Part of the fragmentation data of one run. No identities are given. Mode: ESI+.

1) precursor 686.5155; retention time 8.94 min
666.4601 (100), 327.0741 (79), 384.1485 (71), 385.1541 (68), 442.2102 (64), 440.2069 (55), 441.2085 (52), 383.1329 (49), 683.4988 (49), 295.2566 (48), 497.2700 (45), 272.1991 (42), 328.0797 (42), 330.0823 (42), 293.7128 (40), 665.4637 (40), 403.0669 (36), 117.0891 (35), 177.9243 (35), 107.0792 (34), 214.1544 (34), 253.2179 (32)

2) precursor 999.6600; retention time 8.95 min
337.1051 (100), 338.1073 (20), 685.4359 (13), 686.4400 (8), 339.1130 (3), 687.4356 (3)

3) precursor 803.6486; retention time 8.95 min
141.1137 (100), 112.0872 (62), 495.2693 (42), 733.5028 (38), 734.4987 (23), 283.2634 (20), 142.1157 (16), 440.2006 (15), 801.5635 (14), 765.3895 (14), 439.1979 (11), 123.0817 (11), 551.3243 (10), 438.3567 (9), 801.2615 (9), 494.0788 (9), 490.3865 (9), 211.0985 (8), 244.1776 (8), 221.1887 (8), 266.2809 (8), 347.1780 (8)

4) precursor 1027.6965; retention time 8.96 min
365.1363 (100), 366.1390 (31), 685.4346 (16), 686.4383 (5), 496.2645 (4), 367.1445 (4), 243.0961 (3), 439.2191 (3), 664.4569 (3), 495.2642 (3), 230.2365 (2), 478.2965 (2)

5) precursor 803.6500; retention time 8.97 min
141.1140 (100), 112.0858 (24), 733.5125 (20), 495.2676 (14), 734.5125 (14), 439.2040 (13), 801.6334 (8), 440.2069 (8), 283.2661 (7), 664.4563 (7), 801.5644 (6), 497.2820 (6), 199.9740 (5), 735.5018 (5), 133.0868 (5), 237.2340 (5), 251.1806 (5), 349.2422 (5), 369.2848 (5), 441.1992 (4), 462.3512 (4), 518.2874 (4)

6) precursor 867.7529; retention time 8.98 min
173.1537 (100), 231.1936 (90), 115.1115 (61), 175.1311 (39), 255.2299 (31), 233.1732 (29), 601.4266 (26), 117.0924 (24), 405.3206 (24), 387.2668 (23), 545.3649 (22), 864.6630 (22), 785.5436 (22), 349.2538 (20), 289.2379 (19), 837.8539 (18), 864.6017 (17), 863.6339 (16), 174.1545 (15), 865.6225 (14), 159.1980 (14), 214.1544 (13)

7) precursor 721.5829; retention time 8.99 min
685.4349 (100), 283.2627 (18), 284.2642 (15), 663.4564 (11), 718.6188 (10), 327.0791 (8), 215.1507 (8), 718.5105 (7), 307.2589 (7), 396.2816 (7), 439.1909 (7), 320.2292 (6), 197.1497 (6), 380.9566 (6), 686.4432 (6), 269.7214 (6), 329.1717 (6), 387.3047 (6), 360.2620 (5), 568.4930 (5), 719.9764 (5), 173.1526 (5)

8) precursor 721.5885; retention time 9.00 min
685.4336 (100), 718.6180 (21), 664.4539 (19), 663.4464 (19), 284.2664 (18), 719.5148 (17), 283.2578 (16), 495.2570 (16), 685.5200 (11), 263.2041 (9), 214.1484 (9), 719.7118 (9), 255.2237 (8), 468.1447 (8), 552.3715 (8), 137.0589 (8), 209.1472 (8), 315.1964 (8), 328.7712 (8), 342.2532 (8), 115.0780 (7), 251.0487 (7)

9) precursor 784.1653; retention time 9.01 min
781.0924 (100), 781.5954 (66), 780.5880 (40), 782.0953 (21), 173.1528 (20), 115.1117 (15), 231.1959 (12), 782.5938 (10), 117.0896 (8), 233.1731 (5), 357.2827 (5), 429.2805 (5), 365.1324 (4), 115.0775 (4), 298.7378 (4), 175.1332 (4), 387.2771 (3), 234.1794 (3), 774.5636 (3), 241.1985 (3), 581.4175 (3), 311.2290 (3)

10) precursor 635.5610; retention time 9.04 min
269.7196 (100), 633.4911 (93), 626.9788 (80), 633.5405 (70), 255.2331 (51), 632.5882 (48), 175.1313 (44), 633.3765 (43), 289.2372 (42), 627.4862 (41), 627.9887 (41), 117.0926 (40), 468.8640 (40), 321.2007 (36), 241.0992 (33), 584.4763 (33), 617.4568 (33), 630.9493 (33), 142.1260 (32), 285.2675 (32), 298.7451 (32), 632.9714 (32)

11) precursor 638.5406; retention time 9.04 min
635.9906 (100), 635.4890 (93), 636.4972 (52), 637.0031 (37), 627.9744 (28), 627.4749 (25), 626.9773 (23), 636.5605 (23), 629.4474 (21), 231.1932 (20), 363.2157 (20), 574.4387 (19), 621.6047 (18), 328.7609 (17), 115.1119 (16), 371.2388 (16), 621.4294 (16), 487.3347 (16), 291.2255 (15), 214.1546 (15), 241.2003 (15), 255.1479 (15)

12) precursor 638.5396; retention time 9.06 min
635.4894 (100), 635.9901 (85), 629.4484 (28), 636.4924 (28), 636.9955 (28), 173.1544 (26), 626.9720 (20), 627.4775 (15), 231.1969 (14), 233.1778 (14), 630.4593 (10), 175.1295 (9), 211.0930 (9), 272.1943 (9), 356.7761 (9), 629.9686 (9), 116.1221 (7), 117.0909 (7), 271.2193 (7), 232.1958 (7), 619.4380 (6), 185.1357 (6)

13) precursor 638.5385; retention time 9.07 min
635.9880 (100), 635.4887 (90), 636.4941 (50), 627.4754 (23), 626.9738 (21), 173.1526 (17), 117.0934 (15), 629.4503 (12), 233.1756 (10), 115.1116 (10), 301.2155 (8), 629.9520 (8), 636.9976 (7), 298.7320 (7), 174.1581 (7), 269.7161 (7), 627.9752 (6), 429.2659 (6), 628.4818 (6), 630.4587 (6), 638.5313 (5), 231.1937 (5)

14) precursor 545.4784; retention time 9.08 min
261.1443 (100), 527.4575 (71), 543.3986 (57), 315.2319 (53), 133.0867 (51), 199.1360 (51), 207.2080 (47), 311.2589 (47), 325.2908 (47), 107.0874 (45), 315.7758 (45), 323.1320 (45), 115.0382 (43), 123.1215 (43), 400.3690 (43), 99.0450 (41), 161.1406 (41), 239.1579 (41), 287.2251 (41), 403.7179 (41), 436.7762 (41), 543.3665 (41)

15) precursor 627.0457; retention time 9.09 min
173.1534 (100), 298.7360 (98), 231.1919 (84), 625.1257 (78), 301.2204 (77), 624.7847 (75), 233.1710 (66), 625.4755 (64), 269.7189 (58), 423.3624 (55), 281.2466 (53), 385.8063 (50), 624.5583 (47), 328.2570 (46), 115.1118 (39), 305.2198 (38), 623.4719 (38), 289.2325 (37), 125.0972 (36), 349.2613 (36), 357.2782 (36), 261.1438 (34)

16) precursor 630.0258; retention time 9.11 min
627.4793 (100), 626.9713 (87), 173.1543 (71), 283.2623 (65), 628.4766 (41), 115.1119 (36), 269.7144 (34), 627.9778 (34), 243.1749 (30), 233.1731 (28), 231.1941 (27), 327.7597 (27), 117.0917 (26), 281.2488 (23), 411.3603 (23), 301.2141 (21), 347.2744 (20), 261.2115 (18), 272.1935 (17), 310.2812 (17), 627.4047 (17), 388.2642 (17)

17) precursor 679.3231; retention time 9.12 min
365.1348 (100), 337.1038 (75), 663.4528 (40), 366.1389 (38), 383.1369 (16), 439.2014 (16), 664.4583 (15), 607.3866 (11), 327.0801 (10), 338.1068 (10), 677.5144 (10), 283.2611 (9), 676.6104 (9), 665.4481 (9), 677.6168 (8), 495.2660 (6), 384.1359 (5), 251.0525 (5), 309.2769 (5), 323.2239 (5), 369.2581 (5), 635.4824 (4)

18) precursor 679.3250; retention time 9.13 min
365.1355 (100), 337.1045 (57), 366.1393 (28), 663.4532 (21), 664.4550 (16), 338.1051 (12), 439.2002 (12), 283.2616 (10), 327.0794 (9), 367.1448 (6), 383.1405 (6), 677.5168 (5), 676.6021 (5), 384.1353 (5), 495.2622 (5), 607.3807 (5), 635.4614 (5), 675.5035 (5), 301.2212 (4), 267.1644 (4), 309.2787 (4), 284.2676 (4)

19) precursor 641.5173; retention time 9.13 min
638.4673 (100), 637.9667 (76), 638.9683 (55), 639.4727 (22), 629.9557 (10), 214.1566 (8), 173.1540 (5), 630.4612 (4), 429.2799 (4), 629.4494 (4), 309.2783 (4), 411.3629 (4), 243.1765 (4), 639.9307 (3), 117.0935 (3), 174.1521 (3), 639.9760 (3), 115.1119 (3), 185.1389 (3), 231.1966 (2), 186.1246 (2), 301.2216 (2)

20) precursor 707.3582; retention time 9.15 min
365.1366 (100), 366.1397 (31), 704.6329 (13), 663.4625 (12), 269.2485 (10), 367.1425 (10), 117.0910 (7), 309.2709 (6), 310.2766 (6), 383.1366 (6), 311.2889 (5), 705.5005 (5), 705.6414 (5), 704.4984 (5), 704.5694 (5), 439.2072 (4), 705.6019 (4), 372.2750 (4), 215.1508 (4), 233.1784 (4), 440.2036 (4), 175.1328 (4)

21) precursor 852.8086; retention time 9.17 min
283.2606 (100), 284.2678 (22), 291.2137 (13), 373.0961 (11), 849.7575 (10), 174.1571 (9), 175.1258 (9), 284.3109 (9), 367.1441 (9), 117.0722 (9), 213.0878 (9), 262.2084 (9), 351.7422 (8), 850.6757 (8), 231.1575 (8), 432.3122 (8), 111.0807 (8), 205.1979 (8), 337.2836 (8), 356.7832 (8), 133.0888 (7), 682.9418 (7)

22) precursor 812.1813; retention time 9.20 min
810.1171 (100), 809.6172 (65), 283.2620 (59), 810.6194 (44), 809.6857 (28), 365.1383 (27), 231.2003 (20), 173.1517 (18), 543.3849 (16), 233.1752 (16), 808.6843 (15), 115.1123 (15), 117.0905 (15), 371.2358 (14), 101.0949 (13), 245.1697 (10), 272.2056 (10), 467.3880 (10), 233.1114 (10), 366.1389 (10), 116.1156 (10), 283.0417 (10)

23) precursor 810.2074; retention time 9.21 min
283.2630 (100), 365.1346 (53), 808.6890 (52), 284.2669 (22), 807.5530 (20), 117.0918 (16), 227.1980 (14), 231.1965 (13), 808.5696 (12), 807.6397 (11), 285.2674 (10), 367.1573 (10), 129.0917 (10), 173.1475 (10), 232.2027 (10), 520.3220 (10), 174.1652 (9), 807.1713 (9), 191.1794 (9), 396.3734 (9), 531.2961 (9), 111.0808 (9)

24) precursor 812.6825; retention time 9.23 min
809.6147 (100), 810.1151 (91), 810.6154 (87), 283.2608 (38), 365.1382 (29), 811.1124 (24), 808.6956 (22), 173.1526 (17), 284.2660 (15), 233.1741 (14), 289.2384 (13), 794.5673 (12), 115.1100 (11), 117.0929 (11), 227.1995 (11), 231.1918 (10), 460.2673 (10), 309.2804 (9), 366.1380 (9), 232.1806 (9), 801.5919 (9), 477.2927 (8)

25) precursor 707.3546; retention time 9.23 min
365.1355 (100), 366.1372 (38), 269.2482 (12), 704.6420 (8), 283.2632 (6), 705.6405 (6), 439.1953 (6), 705.4754 (6), 703.6290 (4), 367.1434 (4), 327.0877 (4), 95.0863 (4), 111.0799 (4), 186.1191 (4), 291.1835 (4), 330.2551 (4), 311.2827 (4), 331.2748 (4), 357.7607 (3), 437.9991 (3), 115.0767 (3), 279.2480 (3)

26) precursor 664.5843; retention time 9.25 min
269.2471 (100), 662.5273 (51), 655.9895 (46), 661.5399 (43), 365.1412 (41), 295.1962 (39), 662.5675 (38), 270.2520 (37), 661.4970 (36), 551.3170 (35), 311.2982 (32), 337.1047 (30), 289.2403 (29), 656.4937 (28), 657.0018 (28), 233.1771 (26), 372.2555 (26), 662.4612 (26), 115.0779 (25), 280.1755 (24), 661.6255 (24), 117.0899 (24)

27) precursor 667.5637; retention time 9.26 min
665.0101 (100), 664.5086 (89), 665.5149 (42), 666.0145 (21), 173.1525 (17), 657.0041 (17), 656.4971 (15), 655.9937 (14), 115.1113 (13), 658.4812 (12), 231.1960 (11), 269.7194 (7), 157.1250 (7), 97.0702 (6), 658.9697 (6), 405.3266 (6), 353.0730 (5), 665.8039 (5), 659.4705 (5), 664.8033 (5), 185.1409 (5), 309.2751 (5)

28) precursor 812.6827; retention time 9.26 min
810.1166 (100), 809.6119 (83), 810.6179 (56), 811.1192 (23), 173.1533 (18), 283.2623 (14), 117.0910 (12), 365.1384 (11), 115.1115 (10), 231.1956 (8), 808.6867 (8), 284.2684 (6), 801.1083 (6), 429.2765 (6), 291.2129 (5), 233.1706 (5), 175.1338 (5), 347.2779 (5), 366.1377 (4), 482.3673 (4), 485.3432 (4), 809.0978 (4)

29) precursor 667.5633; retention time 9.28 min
665.0088 (100), 664.5086 (100), 665.5112 (46), 666.0112 (29), 173.1528 (13), 656.5002 (13), 655.9954 (11), 231.1958 (8), 656.9968 (7), 117.0894 (7), 233.1740 (6), 115.1115 (6), 212.1833 (5), 175.1317 (5), 214.1632 (4), 116.1167 (4), 657.5017 (4), 269.7194 (4), 174.1538 (4), 429.2811 (4), 658.4927 (4), 365.1342 (4)

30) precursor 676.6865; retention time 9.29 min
365.1355 (100), 337.1051 (46), 366.1354 (21), 283.2606 (18), 284.2683 (8), 674.5960 (6), 338.1120 (5), 663.4619 (5), 289.2362 (4), 335.1878 (4), 589.4752 (4), 339.2476 (4), 477.3838 (4), 281.2466 (4), 298.2744 (4), 215.1420 (3), 227.1994 (3), 241.2230 (3), 674.4908 (3), 175.1479 (3), 247.1320 (3), 253.2189 (3)

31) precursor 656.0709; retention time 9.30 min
338.1099 (100), 309.2782 (82), 337.0996 (81), 231.1932 (67), 115.1102 (66), 173.1546 (59), 654.5121 (54), 299.2430 (51), 283.2672 (45), 401.2286 (45), 653.5198 (45), 289.2363 (45), 339.1089 (41), 356.7803 (32), 233.1777 (30), 328.2671 (30), 308.2697 (30), 411.3588 (28), 269.2477 (26), 175.1327 (25), 589.5072 (24), 174.1589 (24)

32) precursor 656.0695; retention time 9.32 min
173.1555 (100), 231.1960 (54), 337.1041 (50), 269.7173 (39), 115.1109 (36), 327.7572 (35), 339.1119 (29), 338.1115 (28), 401.2310 (27), 233.1751 (25), 301.2113 (25), 654.5055 (21), 298.7399 (20), 291.2119 (19), 309.2788 (18), 272.1945 (18), 356.7823 (17), 289.2336 (17), 330.2359 (17), 283.2625 (17), 174.1550 (17), 241.1994 (17)

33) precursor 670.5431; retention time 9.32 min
667.4882 (100), 666.9869 (84), 667.9905 (53), 668.4921 (21), 173.1532 (7), 658.9715 (6), 668.9971 (4), 658.4744 (4), 659.4731 (3), 214.1570 (3), 430.2881 (2), 115.1102 (2), 272.7017 (2), 174.1579 (2)

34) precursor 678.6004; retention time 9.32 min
365.1358 (100), 337.1037 (45), 366.1385 (26), 338.1062 (12), 283.2632 (10), 676.6004 (7), 676.4695 (4), 675.9710 (4), 675.4752 (3), 284.2670 (3), 173.1532 (3), 367.1380 (3), 117.0939 (3), 281.2474 (2), 664.4525 (2), 663.4498 (2), 298.2829 (2), 607.3914 (2)

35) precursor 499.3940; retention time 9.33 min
497.3946 (100), 229.2328 (88), 97.0663 (79), 420.2271 (73), 484.4068 (73), 185.9833 (70), 261.1118 (70), 125.0572 (64), 204.1142 (64), 461.4108 (64), 203.1835 (61), 262.1054 (61), 323.3322 (61), 365.1164 (61), 365.1454 (61), 415.4353 (61), 454.4245 (61), 473.1054 (61), 175.0083 (58), 230.2304 (58), 429.7900 (58), 466.4042 (58)

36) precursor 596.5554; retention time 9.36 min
295.1886 (100), 411.3619 (62), 195.1042 (24), 125.0973 (22), 277.1785 (20), 296.1939 (20), 259.1716 (20), 225.1646 (15), 312.2154 (13), 153.0946 (12), 157.0977 (12), 170.0863 (12), 412.3641 (12), 183.0989 (11), 154.0942 (10), 155.1053 (9), 209.1157 (9), 105.0678 (9), 134.0887 (9), 198.1589 (9), 593.5168 (9), 211.0553 (9)

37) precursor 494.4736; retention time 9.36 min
193.1220 (100), 297.2777 (40), 175.1124 (27), 163.0764 (19), 298.2827 (18), 105.0706 (13), 119.0863 (13), 133.1003 (11), 99.0424 (11), 101.0584 (10), 194.1379 (10), 191.9306 (9), 105.0360 (8), 177.1137 (8), 107.0813 (8), 129.0668 (8), 147.1187 (8), 164.0778 (8), 83.9437 (7), 106.0716 (7), 148.1247 (7), 480.4383 (7)

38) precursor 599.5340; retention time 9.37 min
411.3637 (100), 412.3623 (41), 295.1896 (22), 365.1409 (16), 413.3597 (13), 317.1733 (12), 366.1406 (9), 131.0860 (8), 277.1779 (8), 267.2277 (7), 343.2473 (7), 157.0901 (7), 121.1088 (6), 214.0031 (6), 296.1956 (6), 107.0509 (6), 139.0775 (6), 147.1136 (6), 312.2157 (6), 123.1214 (6), 239.2317 (6), 295.2942 (6)

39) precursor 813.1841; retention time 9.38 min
810.1160 (100), 810.6143 (76), 809.6121 (64), 811.1172 (22), 173.1526 (17), 115.1115 (12), 117.0915 (9), 233.1760 (7), 175.1286 (7), 811.6182 (7), 174.1573 (6), 283.2615 (6), 289.2357 (5), 802.1100 (5), 231.1958 (4), 284.2637 (4), 813.1884 (4), 500.3413 (4), 801.0969 (4), 371.2403 (3), 801.5941 (3), 185.1318 (3)

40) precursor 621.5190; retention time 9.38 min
619.5184 (100), 588.5244 (99), 269.2446 (92), 619.4847 (91), 227.1989 (83), 283.2610 (71), 553.3817 (67), 261.2177 (62), 289.2437 (55), 231.1938 (47), 295.1904 (46), 258.1993 (41), 99.0410 (40), 395.2888 (36), 173.1562 (33), 185.1268 (33), 233.1676 (33), 454.8145 (33), 298.7352 (32), 331.2347 (32), 342.2644 (32), 356.7672 (32)

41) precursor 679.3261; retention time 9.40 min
365.1352 (100), 337.1037 (65), 366.1391 (31), 338.1080 (10), 283.2642 (8), 676.6026 (6), 255.2311 (4), 677.5199 (4), 677.4615 (4), 677.6151 (3), 367.1382 (3), 339.1100 (3), 228.2074 (3), 551.3273 (3), 663.4534 (2), 199.1687 (2), 677.1779 (2)

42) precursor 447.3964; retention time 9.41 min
149.0238 (100), 167.0334 (54), 150.0255 (17), 121.0266 (10), 141.1618 (8), 307.1871 (7), 405.3581 (5), 243.9355 (5), 269.2124 (4), 333.1375 (4), 376.1019 (4), 166.9134 (3), 309.1894 (3), 433.2071 (3), 142.1687 (3), 186.9799 (3), 311.1434 (3), 168.0378 (3), 295.0552 (3), 391.2435 (3), 445.2551 (3), 176.9571 (3)

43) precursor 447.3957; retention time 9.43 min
149.0228 (100), 167.0345 (22), 365.1339 (14), 141.1621 (12), 445.3423 (8), 444.3533 (7), 127.0711 (7), 321.1804 (7), 137.1313 (6), 168.0380 (6), 277.9804 (6), 107.9700 (6), 308.1906 (6), 415.3144 (6), 150.0252 (5), 242.9182 (5), 365.2005 (5), 121.0303 (5), 163.0724 (5), 177.1589 (5), 433.1975 (4)

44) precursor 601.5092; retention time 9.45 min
365.1341 (100), 598.4476 (44), 599.4598 (42), 261.1088 (40), 317.1729 (26), 326.2804 (25), 309.2758 (23), 227.2026 (23), 565.4613 (21), 566.4474 (21), 253.2169 (20), 318.1798 (20), 101.0937 (19), 298.2505 (19), 241.2104 (18), 366.1405 (18), 412.3574 (18), 598.5577 (18), 126.1046 (18), 297.1961 (18), 307.2522 (18), 411.3632 (18)

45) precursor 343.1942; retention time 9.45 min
163.0742 (100), 105.0322 (38), 164.0755 (12), 106.0356 (10), 341.2595 (10), 340.2556 (7), 117.0775 (7), 155.1079 (7), 157.1028 (7), 206.0792 (7), 220.1463 (6), 293.2037 (6), 309.2070 (6), 340.3987 (6), 341.2319 (6)

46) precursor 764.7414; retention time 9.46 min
283.2640 (100), 762.6227 (29), 762.6594 (24), 307.2648 (16), 527.4033 (13), 243.1860 (12), 134.1004 (11), 145.0997 (11), 117.0904 (11), 173.1600 (11), 285.2672 (11), 762.5499 (11), 762.8979 (11), 219.1297 (10), 273.1811 (10), 264.1926 (10), 284.2645 (10), 488.3637 (10), 450.8336 (10), 491.3782 (10), 525.3049 (10), 612.9009 (10)

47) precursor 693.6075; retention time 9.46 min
255.2311 (100), 691.5251 (52), 685.0142 (50), 685.5191 (47), 173.1512 (45), 283.2629 (41), 175.1302 (40), 233.1735 (37), 381.1108 (37), 690.5000 (36), 690.6182 (35), 298.7434 (34), 115.1121 (33), 231.1923 (32), 337.1195 (32), 117.0910 (31), 688.0053 (31), 691.5420 (27), 256.2355 (24), 650.5117 (24), 692.0226 (24), 143.1138 (24)

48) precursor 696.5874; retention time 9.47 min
694.0314 (100), 693.5275 (79), 694.5335 (65), 695.0352 (21), 115.1122 (17), 309.2782 (16), 173.1530 (16), 255.2350 (15), 117.0915 (12), 111.1122 (10), 283.2612 (10), 271.2323 (9), 685.0093 (9), 231.1994 (7), 687.4993 (7), 311.2173 (7), 381.1105 (7), 694.6569 (6), 234.1783 (6), 671.2999 (6), 685.5101 (6), 284.2672 (6)

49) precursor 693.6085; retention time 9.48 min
685.5175 (100), 173.1532 (93), 685.0222 (67), 117.0903 (57), 115.1104 (48), 686.0240 (38), 233.1734 (37), 255.2354 (36), 691.0249 (33), 691.5656 (29), 231.1954 (28), 309.2808 (26), 241.1978 (24), 359.7602 (20), 371.2397 (20), 679.4727 (20), 690.5198 (19), 256.2300 (19), 313.1948 (19), 382.1204 (19), 691.5203 (19), 270.2180 (17)

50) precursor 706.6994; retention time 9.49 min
365.1363 (100), 283.2613 (17), 366.1388 (16), 255.2338 (9), 704.6037 (6), 227.2028 (6), 310.2817 (6), 367.1372 (5), 309.2757 (5), 284.2619 (5), 703.6123 (4), 704.4978 (4), 703.9996 (4), 703.5130 (3), 704.8173 (3), 185.1314 (3), 243.1828 (3), 277.7049 (3), 487.0942 (3), 119.0803 (3), 145.1163 (3), 285.8619 (3)

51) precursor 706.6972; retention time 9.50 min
365.1357 (100), 283.2620 (31), 366.1378 (31), 255.2327 (12), 309.2816 (9), 281.2424 (9), 284.2668 (7), 256.2316 (6), 141.1132 (5), 173.1549 (5), 367.1424 (4), 310.2761 (4), 619.4647 (4), 703.4927 (4), 703.6384 (4), 285.2740 (3), 131.0873 (3), 299.2641 (3), 350.2523 (3), 201.1199 (3), 233.1844 (3), 222.1360 (3)

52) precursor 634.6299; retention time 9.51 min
255.2318 (100), 283.2609 (66), 227.2020 (22), 109.1030 (19), 365.1354 (18), 281.2509 (17), 256.2375 (16), 632.5847 (13), 616.5779 (12), 632.4951 (12), 617.5295 (12), 308.1902 (11), 235.9005 (10), 282.2529 (10), 364.2735 (10), 187.1294 (10), 241.2143 (10), 289.1017 (10), 199.1713 (10), 631.4551 (10), 200.1736 (9), 233.1692 (9)

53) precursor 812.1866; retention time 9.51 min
809.6149 (100), 810.1149 (85), 810.6154 (55), 173.1530 (13), 283.2630 (13), 117.0910 (10), 231.1954 (9), 284.2655 (6), 115.1124 (6), 175.1361 (5), 289.2384 (4), 808.6945 (4), 485.3448 (3), 429.2807 (3), 809.7645 (3), 118.0948 (3), 134.1164 (3), 234.1732 (3), 795.5401 (3), 214.1516 (3), 337.1013 (3), 405.3196 (3)

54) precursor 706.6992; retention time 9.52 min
365.1355 (100), 366.1404 (27), 283.2636 (14), 227.1988 (10), 255.2312 (9), 704.5099 (8), 704.5994 (8), 309.2761 (6), 310.2830 (5), 367.1398 (5), 309.2031 (5), 231.1964 (5), 173.1519 (4), 703.6190 (4), 703.5441 (3), 256.2318 (3), 284.2630 (3), 301.9529 (3), 704.1713 (3), 115.1086 (3), 164.0587 (3), 232.1922 (3)

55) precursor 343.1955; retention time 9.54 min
163.0741 (100), 105.0341 (40), 164.0788 (21), 106.0426 (6), 175.9591 (6), 311.2167 (6), 263.1848 (5), 227.1693 (5), 83.9910 (5), 147.0653 (5), 235.9615 (5), 256.0885 (4), 310.2143 (4)

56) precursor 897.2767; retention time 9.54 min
173.1510 (100), 117.0894 (80), 284.2672 (80), 231.1970 (78), 557.4347 (70), 115.1119 (67), 895.6667 (67), 233.1751 (63), 893.6346 (56), 117.1247 (54), 890.1731 (52), 77.0068 (50), 776.0289 (50), 889.6452 (48), 232.2106 (46), 234.1659 (46), 308.2632 (46), 429.2846 (46), 269.7213 (44), 698.8120 (44), 894.2770 (44), 107.9678 (43)

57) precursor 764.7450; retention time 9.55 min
283.2632 (100), 762.6693 (38), 284.2634 (29), 762.5417 (11), 307.2646 (11), 117.0903 (10), 761.5903 (10), 100.0825 (9), 119.0845 (9), 133.0867 (9), 269.7180 (9), 290.7333 (9), 121.1022 (8), 699.4986 (8), 761.5478 (8), 199.1479 (8), 425.2757 (8), 648.0336 (8), 165.1250 (7), 253.2102 (7), 425.3454 (7), 501.3444 (7)

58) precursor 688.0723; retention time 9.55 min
685.0150 (100), 685.5161 (72), 686.0160 (70), 115.1116 (45), 173.1533 (40), 233.1757 (24), 295.2669 (23), 231.1931 (21), 117.0908 (21), 269.7227 (20), 298.7443 (19), 309.2755 (19), 255.2349 (17), 175.1346 (16), 327.7594 (15), 272.1932 (15), 301.2118 (14), 289.2395 (13), 330.2365 (13), 686.5165 (13), 159.1393 (13), 443.8329 (13)

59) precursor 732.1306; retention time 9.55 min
309.2785 (100), 310.2799 (40), 255.2282 (23), 730.5258 (23), 698.4755 (16), 177.1136 (16), 698.9851 (16), 730.6266 (15), 203.1721 (14), 729.0498 (13), 99.8937 (11), 699.4737 (11), 729.6248 (11), 248.2552 (10), 284.2654 (10), 717.4999 (10), 721.6068 (10), 725.8110 (10), 730.6075 (10), 291.2184 (9), 297.2719 (9), 439.2270 (9)

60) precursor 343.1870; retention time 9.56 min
163.0753 (100), 105.0328 (39), 164.0789 (24), 106.0325 (7), 107.9691 (7), 279.2246 (5), 236.1022 (4), 125.1151 (4), 169.0858 (4), 194.0935 (4), 307.2763 (4), 328.1409 (4), 149.1293 (4), 239.1488 (4), 309.2015 (4), 311.1783 (4), 289.1761 (4), 307.1822 (4), 341.2702 (3)

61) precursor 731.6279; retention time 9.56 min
309.2790 (100), 310.2809 (25), 698.9839 (23), 698.4852 (19), 133.0868 (14), 221.1473 (14), 730.0273 (14), 353.3046 (13), 589.4818 (13), 729.5416 (12), 269.2450 (12), 295.2585 (12), 215.1420 (10), 268.1629 (10), 728.5735 (10), 205.1496 (10), 337.1158 (9), 598.4895 (9), 727.6064 (9), 109.1030 (9), 173.1600 (9), 275.1793 (9)

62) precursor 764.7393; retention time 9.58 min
283.2625 (100), 762.6545 (33), 284.2632 (28), 307.2621 (16), 175.1309 (8), 285.2681 (7), 281.2486 (7), 545.3984 (7), 728.6051 (7), 748.6309 (7), 309.2771 (7), 255.2271 (6), 589.4714 (6), 687.9643 (6), 761.5356 (6), 308.2667 (5), 456.3085 (5), 618.8066 (5), 586.9205 (5), 117.0893 (5), 177.1172 (5), 761.0312 (5)

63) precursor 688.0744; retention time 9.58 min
685.0170 (100), 686.0172 (58), 685.5183 (58), 173.1530 (56), 231.1953 (50), 115.1101 (38), 269.7171 (36), 255.2281 (31), 298.7369 (26), 233.1745 (22), 174.1560 (20), 289.2353 (20), 686.5099 (18), 214.1563 (18), 243.1781 (17), 356.7787 (16), 299.2383 (15), 327.7600 (15), 684.6243 (15), 270.2271 (14), 301.7216 (14), 357.2805 (14)

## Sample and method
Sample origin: Homo sapiens
Mass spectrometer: maXis
Material: skin swab
Title: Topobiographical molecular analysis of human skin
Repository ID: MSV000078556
